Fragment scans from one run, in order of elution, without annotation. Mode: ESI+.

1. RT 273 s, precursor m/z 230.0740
97.990:30 104.056:15 105.068:18 120.081:61 125.070:20 130.065:17 132.101:100 133.103:20 144.043:14 181.096:16

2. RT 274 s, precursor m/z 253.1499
110.059:24 111.091:3 139.086:100 140.089:7 165.066:12

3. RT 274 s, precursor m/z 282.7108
100.111:21 114.090:29 120.080:100 128.106:19 142.086:17 156.101:10 162.091:31 166.086:57 208.097:15 220.088:32

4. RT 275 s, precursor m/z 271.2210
100.111:100 101.114:10 114.091:33 120.080:21 122.059:10 128.107:57 130.064:12 137.070:11 156.102:14 185.165:13

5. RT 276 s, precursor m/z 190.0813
103.054:35 115.054:21 118.065:14 120.080:100 131.048:52 135.091:19 144.080:12 149.107:17 163.085:17 164.106:16

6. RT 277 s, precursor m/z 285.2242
114.090:100 120.080:20 141.113:8 142.086:61 162.091:8 166.086:12 185.165:13 213.160:23 227.186:13 244.213:56

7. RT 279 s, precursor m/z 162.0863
103.053:100 104.058:10 115.053:31 116.977:9 117.056:11 120.080:99 130.065:9 138.999:8 143.061:13 144.070:8

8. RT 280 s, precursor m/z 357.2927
110.095:50 123.055:75 125.106:71 129.102:84 147.057:66 149.070:66 153.102:100 177.067:87 195.077:65 220.089:66

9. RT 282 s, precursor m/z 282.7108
100.111:10 112.086:16 114.091:100 128.106:12 130.064:18 142.086:68 185.165:9 213.160:26 220.088:29 244.213:28

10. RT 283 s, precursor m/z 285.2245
100.111:25 112.086:16 114.090:100 128.106:20 130.065:48 142.086:70 156.102:10 185.165:10 213.160:23 244.213:23

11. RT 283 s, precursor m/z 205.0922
103.053:43 115.054:21 118.063:25 120.080:100 121.077:21 122.083:25 123.089:17 130.065:70 146.059:19 163.123:50

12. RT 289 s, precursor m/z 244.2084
98.058:40 118.065:58 120.079:50 130.064:57 132.081:58 146.060:51 154.073:37 159.092:100 170.060:48 188.071:47

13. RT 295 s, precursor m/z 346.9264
97.099:52 100.111:59 116.070:55 132.063:44 223.051:47 225.098:42 318.729:42 340.928:52 345.179:44 346.928:100

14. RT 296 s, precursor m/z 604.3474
133.085:100 177.113:33 188.070:34 230.080:29 230.096:28 300.169:63 352.128:30 441.226:34 587.327:56 601.305:26

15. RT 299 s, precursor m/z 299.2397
100.111:100 101.114:7 114.091:5 128.106:20 142.086:5 156.101:10 227.179:6 244.213:15

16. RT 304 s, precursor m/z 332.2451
112.086:39 114.090:99 142.086:100 185.165:17 189.040:9 196.134:15 213.160:31 220.168:13 225.171:23 326.244:38

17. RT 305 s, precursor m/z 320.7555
114.090:85 142.086:80 150.129:60 185.165:45 196.133:52 202.191:76 213.160:57 220.168:100 276.710:39 277.211:12

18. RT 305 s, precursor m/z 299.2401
100.111:100 101.114:6 114.091:32 128.106:53 142.086:19 156.102:25 199.180:7 227.184:10 241.191:9 244.213:49

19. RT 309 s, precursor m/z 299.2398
100.111:100 114.091:11 128.106:71 142.086:8 156.102:38 185.165:7 227.176:12 241.200:8 244.213:11 258.229:38

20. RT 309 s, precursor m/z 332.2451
112.086:35 114.091:85 142.086:100 143.089:8 185.165:19 196.133:14 213.160:31 220.168:15 225.171:24 326.244:42

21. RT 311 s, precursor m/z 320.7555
102.066:65 114.091:66 124.080:43 133.085:100 142.086:53 185.164:32 196.133:34 202.191:43 213.160:36 220.168:51

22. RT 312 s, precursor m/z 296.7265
100.111:100 114.091:10 128.106:75 142.086:7 156.102:38 185.165:8 227.176:14 241.201:9 258.229:41 259.232:7

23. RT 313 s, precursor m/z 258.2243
95.059:4 95.084:14 97.100:3 109.100:5 123.055:3 123.091:18 133.075:5 151.086:100 152.089:9 179.081:9

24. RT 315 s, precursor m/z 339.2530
100.111:19 112.086:32 114.090:97 128.106:20 142.086:100 156.102:19 213.160:30 225.171:18 227.176:21 326.244:26

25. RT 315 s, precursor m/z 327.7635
100.111:100 114.091:58 142.086:54 157.138:21 202.191:51 210.149:24 213.160:24 227.175:78 283.718:23 326.244:57

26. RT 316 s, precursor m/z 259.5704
95.084:26 97.100:12 109.100:14 123.116:7 151.086:100 152.089:7 179.081:19 196.108:20 205.097:6 208.108:9

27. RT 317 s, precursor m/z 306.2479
100.111:100 101.114:7 128.106:25 156.102:14 227.176:5 258.229:11

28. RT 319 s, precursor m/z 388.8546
95.083:57 129.103:100 133.087:52 142.085:51 214.179:94 360.948:84 364.947:55 365.281:64 385.290:71 388.860:56

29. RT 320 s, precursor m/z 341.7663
100.111:27 112.086:26 114.090:88 142.086:100 185.165:23 213.160:30 227.176:19 244.213:20 326.244:29 340.260:20

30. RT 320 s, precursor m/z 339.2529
100.111:27 112.086:28 114.090:92 128.106:15 142.086:100 185.165:22 213.160:28 227.176:20 244.213:17 326.244:27

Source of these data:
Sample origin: Photorhabdus or Xenorhabdus
Acquired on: impact
Preparation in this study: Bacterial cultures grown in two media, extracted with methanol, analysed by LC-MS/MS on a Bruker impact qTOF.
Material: bacterial culture extract
Method: Bruker impact qTOF LC-MS/MS
Extract: methanol
Title: PhotoXeno Thai screen
Accession: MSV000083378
